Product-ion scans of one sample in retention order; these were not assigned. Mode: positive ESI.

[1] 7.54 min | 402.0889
	368.130=100
	370.139=52
	400.078=40
	267.164=20
	285.173=17
	362.296=16
	369.135=15
	229.218=13
	194.050=12
	358.067=10
	238.058=10
	248.190=10
	196.044=8
	371.801=8

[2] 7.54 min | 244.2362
	201.186=100
	143.861=30
	208.098=28
	163.157=28
	135.083=27
	229.213=26
	136.121=24
	202.189=24
	102.059=22
	203.178=20
	242.240=14

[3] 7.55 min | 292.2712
	160.134=100
	267.165=72
	277.219=39
	252.197=34
	159.094=32
	286.187=32
	285.170=31
	142.078=31
	147.113=29
	227.017=29
	125.888=28
	133.098=28
	157.162=27
	195.145=26

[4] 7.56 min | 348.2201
	267.163=100
	285.171=57
	270.278=43
	286.177=31
	303.184=31
	268.162=30
	258.774=26
	285.226=24
	256.146=22
	273.177=22
	308.240=22
	269.154=21
	218.185=21
	304.242=20

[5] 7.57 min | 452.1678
	416.172=100
	418.169=46
	417.176=23
	419.172=10
	420.163=4

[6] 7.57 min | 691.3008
	517.219=100
	661.258=71
	617.236=62
	645.227=53
	557.218=46
	618.238=42
	367.282=34
	518.227=31
	689.288=29
	545.217=28
	273.178=28
	658.264=27
	558.217=25
	673.276=25

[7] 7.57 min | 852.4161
	651.264=100
	653.263=53
	652.273=35
	654.262=22
	523.371=20
	452.145=16
	836.510=15
	416.167=15
	468.168=14
	292.265=14
	407.176=14
	273.182=14
	524.363=14
	816.396=13

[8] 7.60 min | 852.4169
	651.267=100
	606.279=53
	652.261=52
	273.178=47
	653.264=47
	459.112=45
	849.188=44
	416.177=39
	290.241=37
	454.147=36
	382.171=35
	418.141=35
	384.168=33
	420.138=32

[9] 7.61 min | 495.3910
	267.162=100
	380.304=27
	362.792=25
	454.000=21
	196.048=19
	268.167=19
	371.791=19
	462.115=18
	257.190=16
	303.179=16
	285.172=16
	493.369=16
	103.091=15
	453.295=15

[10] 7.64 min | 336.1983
	249.099=100
	68.882=96
	242.893=88
	195.114=82
	258.160=79
	282.029=79
	195.137=77
	209.186=77
	204.189=75
	256.264=73
	111.116=71
	91.051=70
	216.185=68
	103.950=66

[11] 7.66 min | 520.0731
	484.076=100
	482.077=66
	486.069=62
	518.055=48
	483.077=35
	485.074=26
	487.079=16
	440.078=12
	488.076=10
	361.156=8
	513.720=8
	376.196=8
	179.102=8
	166.091=7

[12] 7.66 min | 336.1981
	238.134=100
	108.960=98
	199.928=98
	107.084=92
	119.086=85
	255.071=85
	201.165=80
	165.161=77
	235.203=75
	259.079=73
	49.917=72
	257.266=70
	237.035=68
	256.259=68

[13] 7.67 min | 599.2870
	527.317=100
	484.079=99
	397.263=90
	321.105=87
	186.156=79
	347.251=77
	439.272=76
	304.867=74
	397.101=74
	488.118=74
	523.119=73
	597.756=71
	495.041=70
	372.980=69

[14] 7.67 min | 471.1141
	247.055=100
	245.059=92
	444.081=70
	469.095=40
	446.079=39
	442.084=37
	139.031=30
	141.046=25
	445.086=20
	131.084=19
	246.060=19
	175.007=19
	142.051=17
	248.064=16

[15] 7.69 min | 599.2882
	348.180=100
	470.670=87
	420.086=75
	147.082=72
	320.043=72
	558.117=70
	211.225=69
	277.197=68
	592.213=68
	210.035=66
	234.124=66
	306.221=66
	345.256=66
	520.044=66

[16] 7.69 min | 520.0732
	484.074=100
	482.077=75
	486.071=44
	518.055=23
	483.084=16
	487.073=14
	485.081=12
	301.140=10
	376.119=9
	389.094=9
	211.147=9
	148.112=9
	324.782=9
	503.316=9

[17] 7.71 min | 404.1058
	402.092=100
	368.124=11
	366.112=10
	157.096=8
	330.127=7
	369.671=7
	145.102=6
	257.193=6
	325.116=6
	119.089=6
	371.184=6
	190.162=6
	345.120=6
	401.319=6

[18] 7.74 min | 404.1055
	402.092=100
	370.141=11
	325.271=9
	262.080=9
	329.241=8
	120.083=6
	394.224=6
	289.177=6
	402.258=6
	91.059=6
	366.111=6
	266.997=6
	151.028=6
	169.101=6

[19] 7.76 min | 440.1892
	404.108=100
	406.104=99
	405.111=28
	408.102=20
	407.110=17
	368.129=17
	247.074=16
	370.128=10
	412.153=10
	249.073=10
	437.234=10
	213.115=7
	414.158=7
	369.132=7

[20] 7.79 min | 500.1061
	240.073=100
	468.060=81
	470.060=64
	466.061=64
	409.021=57
	498.100=56
	442.080=46
	406.101=45
	411.016=43
	238.074=43
	174.102=42
	408.027=40
	472.098=35
	407.026=32

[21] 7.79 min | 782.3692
	651.269=100
	652.275=35
	536.241=34
	339.150=32
	654.272=26
	345.236=23
	439.187=23
	653.259=21
	407.181=21
	633.264=20
	318.238=18
	492.746=17
	595.191=17
	451.204=16

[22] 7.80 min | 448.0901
	408.101=100
	410.099=96
	409.105=57
	446.076=43
	411.102=30
	407.107=23
	445.082=14
	372.123=13
	371.130=11
	412.094=10
	370.127=9
	373.127=8

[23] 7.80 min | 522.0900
	486.091=100
	484.094=80
	444.080=68
	442.081=63
	406.102=54
	408.101=44
	488.091=33
	443.081=31
	445.083=31
	405.100=24
	487.093=24
	407.107=19
	485.106=19
	450.116=18

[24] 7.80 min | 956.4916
	520.069=100
	522.067=67
	486.091=57
	484.094=52
	928.457=43
	464.063=41
	894.468=39
	155.106=32
	426.092=32
	911.459=31
	695.333=30
	655.317=29
	462.072=28
	677.324=26

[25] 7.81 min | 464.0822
	428.087=100
	426.089=56
	430.083=36
	390.110=28
	392.109=28
	429.089=25
	427.094=16
	431.083=8
	391.114=7
	394.105=7
	432.081=4
	393.111=4

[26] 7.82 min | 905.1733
	464.063=100
	462.066=71
	392.110=60
	466.061=58
	428.086=57
	390.112=49
	426.089=38
	430.080=24
	468.057=21
	465.064=19
	394.104=17
	463.068=15
	427.091=13
	391.115=12

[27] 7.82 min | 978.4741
	950.435=100
	916.430=49
	951.441=44
	534.036=41
	468.060=40
	538.073=37
	533.341=36
	536.080=35
	577.289=34
	976.422=34
	975.255=33
	935.412=32
	702.343=30
	974.452=30

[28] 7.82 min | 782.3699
	651.265=100
	652.263=66
	339.150=47
	536.228=46
	407.179=45
	653.260=43
	569.221=35
	345.233=30
	764.333=29
	654.263=28
	746.371=27
	609.257=25
	451.132=24
	451.198=24

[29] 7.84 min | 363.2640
	275.159=100
	234.158=95
	196.064=80
	198.059=49
	238.076=31
	160.087=28
	251.159=26
	274.151=24
	322.209=23
	305.240=22
	276.166=22
	345.248=22
	266.146=21
	346.244=21

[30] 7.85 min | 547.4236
	293.176=100
	311.188=64
	312.190=19
	294.179=19
	329.198=16
	545.406=9
	313.190=9
	429.096=6
	169.059=6
	215.059=6
	491.347=6
	545.354=6
	295.181=5
	235.149=5

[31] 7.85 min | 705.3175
	299.195=100
	688.274=84
	363.249=66
	293.169=65
	702.304=65
	275.163=64
	333.192=62
	592.279=54
	517.225=54
	613.249=54
	239.121=48
	687.263=48
	423.152=47
	591.255=47

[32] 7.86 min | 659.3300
	657.308=100

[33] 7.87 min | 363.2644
	275.162=100
	234.158=59
	196.066=58
	160.086=51
	235.132=40
	286.225=34
	238.074=29
	322.204=28
	360.249=27
	346.245=25
	324.201=25
	330.239=23
	198.062=23
	223.131=21

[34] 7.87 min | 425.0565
	423.040=100
	389.064=62
	387.062=45
	391.053=36
	293.174=22
	422.098=21
	294.182=21
	388.107=19
	343.241=19
	306.151=18
	390.116=18
	423.320=17
	321.234=16
	195.029=14

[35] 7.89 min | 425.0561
	423.041=100
	422.098=72
	293.174=53
	387.069=31
	389.064=26
	312.190=22
	390.067=21
	307.161=20
	195.040=19
	285.200=18
	361.213=18
	135.113=18
	173.094=17
	348.084=17

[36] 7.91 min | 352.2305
	316.239=100
	350.225=30
	317.239=26
	318.235=26
	309.153=24
	311.149=22
	349.183=13
	293.170=11
	327.169=11
	280.261=10
	109.099=10
	331.313=9
	350.184=8
	182.159=8

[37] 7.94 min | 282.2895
	247.242=100
	149.134=65
	266.251=63
	176.004=57
	265.249=53
	141.131=44
	181.193=44
	121.098=43
	180.944=43
	142.154=42
	95.086=41
	125.032=39
	167.141=39
	109.111=38

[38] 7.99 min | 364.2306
	156.174=100
	198.186=33
	320.170=31
	324.203=31
	330.185=27
	322.210=27
	362.180=26
	275.158=21
	299.194=19
	157.179=18
	323.204=17
	328.239=17
	362.259=16
	303.051=16

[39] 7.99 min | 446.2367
	410.242=100
	412.239=39
	408.102=19
	444.336=17
	411.246=16
	152.074=13
	211.135=12
	280.347=12
	244.123=11
	297.192=11
	372.120=11
	123.084=11
	287.210=11
	137.091=10

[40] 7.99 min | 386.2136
	350.220=100
	384.163=68
	314.243=46
	293.182=33
	348.185=27
	384.308=25
	352.216=23
	301.142=23
	351.215=22
	194.809=21
	121.069=21
	163.078=21
	315.253=20
	127.159=19

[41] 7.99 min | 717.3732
	715.347=100
	645.392=12
	643.394=10
	644.387=7
	646.391=7
	683.370=6
	249.140=4
	679.371=4
	360.200=4
	524.891=4

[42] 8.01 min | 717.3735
	715.347=100
	643.395=18
	679.366=7
	645.387=6
	345.236=6
	347.220=6
	682.367=6
	348.181=5
	681.373=5
	286.098=5
	608.420=5
	644.388=4
	346.243=4
	646.398=4

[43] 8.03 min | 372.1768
	336.184=100
	338.182=59
	337.186=20
	339.184=11

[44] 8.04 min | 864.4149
	651.264=100
	652.269=33
	653.264=33
	654.268=21
	407.181=12
	607.242=12
	615.293=11
	618.280=11
	321.147=11
	608.253=10
	846.379=10
	619.284=10
	796.370=10
	860.449=10

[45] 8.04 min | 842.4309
	280.132=100
	281.133=34
	298.141=29
	299.151=20
	380.183=19
	214.118=15
	212.104=14
	210.086=14
	824.392=12
	294.170=12
	299.196=12
	826.371=12
	381.182=11
	378.223=11

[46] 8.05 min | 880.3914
	513.166=100
	507.322=82
	878.218=67
	670.235=66
	820.395=65
	457.300=64
	668.232=64
	862.452=64
	839.406=63
	396.186=62
	263.032=61
	485.339=61
	651.274=61
	442.295=58

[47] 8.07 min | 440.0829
	404.089=100
	402.093=65
	406.086=36
	403.093=22
	405.090=14
	438.065=9
	407.092=5

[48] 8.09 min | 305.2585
	221.153=100
	269.225=73
	235.170=69
	105.066=62
	223.164=52
	161.097=51
	207.137=51
	191.179=47
	189.163=47
	177.160=44
	287.234=44
	189.124=41
	149.131=40
	193.117=40

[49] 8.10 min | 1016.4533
	948.424=100
	949.428=60
	950.425=30
	951.425=14
	926.385=12
	952.429=5
	930.430=5
	927.371=4

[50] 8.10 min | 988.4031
	970.350=100
	769.275=79
	603.103=74
	887.319=66
	973.358=64
	321.245=60
	986.451=60
	972.347=59
	450.169=58
	928.359=58
	105.067=55
	888.280=55
	99.079=54
	940.326=53

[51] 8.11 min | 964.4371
	689.253=100
	947.380=100
	903.386=95
	864.357=93
	350.219=89
	864.304=89
	866.319=82
	422.133=74
	195.187=72
	763.105=68
	705.283=67
	863.355=66
	773.764=63
	132.053=62

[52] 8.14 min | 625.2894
	538.252=100
	466.235=51
	451.209=45
	565.239=32
	522.258=30
	452.208=24
	465.216=21
	421.236=20
	492.213=20
	208.138=20
	358.178=19
	547.242=19
	503.248=19
	504.241=19

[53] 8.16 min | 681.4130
	645.408=100
	647.407=34
	646.414=34
	648.413=26
	679.312=7
	610.439=7
	467.528=7
	560.233=6
	679.458=6
	609.425=6
	319.198=6
	359.184=6
	198.086=6
	643.256=6

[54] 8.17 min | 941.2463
	939.204=100
	311.104=40
	510.132=36
	539.160=35
	938.203=34
	537.160=31
	135.090=26
	313.099=20
	512.115=19
	506.111=19
	535.159=17
	938.132=17
	153.044=17
	430.083=17

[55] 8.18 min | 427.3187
	425.326=100
	349.265=63
	319.192=51
	268.192=47
	204.180=46
	314.259=44
	369.663=44
	105.073=43
	228.202=43
	409.346=43
	125.950=42
	348.979=41
	255.173=41
	370.256=39

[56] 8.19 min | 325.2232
	277.217=100
	286.320=94
	251.197=58
	319.186=57
	287.072=55
	137.058=53
	165.128=53
	284.294=53
	245.219=51
	246.231=51
	289.173=51
	307.233=50
	265.250=47
	280.211=47

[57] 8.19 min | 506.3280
	446.287=100
	439.094=34
	395.077=32
	418.249=32
	162.083=31
	327.129=31
	504.403=28
	346.228=28
	172.061=27
	389.223=27
	429.905=27
	319.232=26
	216.115=26
	388.243=25

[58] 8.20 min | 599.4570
	319.194=100
	337.203=61
	320.195=30
	596.369=13
	321.206=11
	597.376=10
	177.020=9
	581.227=9
	197.130=8
	410.172=8
	331.698=8
	338.207=8
	337.242=8
	247.093=8

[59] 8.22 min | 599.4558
	319.194=100
	337.205=47
	325.210=15
	338.207=15
	320.195=14
	597.344=14
	596.377=13
	514.036=13
	596.277=13
	597.377=13
	595.220=12
	357.241=11
	419.125=11
	226.106=11

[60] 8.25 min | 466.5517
	172.992=100
	247.080=90
	352.091=84
	397.224=80
	375.055=79
	242.287=58
	157.095=56
	207.106=56
	259.949=56
	388.278=56
	99.000=54
	131.088=54
	325.216=53
	440.064=53

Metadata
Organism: Cyanobacteria
Instrument: maXis
Preparation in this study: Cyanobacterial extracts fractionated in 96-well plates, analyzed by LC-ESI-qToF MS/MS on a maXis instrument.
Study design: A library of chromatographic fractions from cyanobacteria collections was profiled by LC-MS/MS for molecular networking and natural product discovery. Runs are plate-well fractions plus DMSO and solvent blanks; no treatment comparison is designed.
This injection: method: LC-ESI-qToF MS/MS, maXis
Project: Cyanobacteria
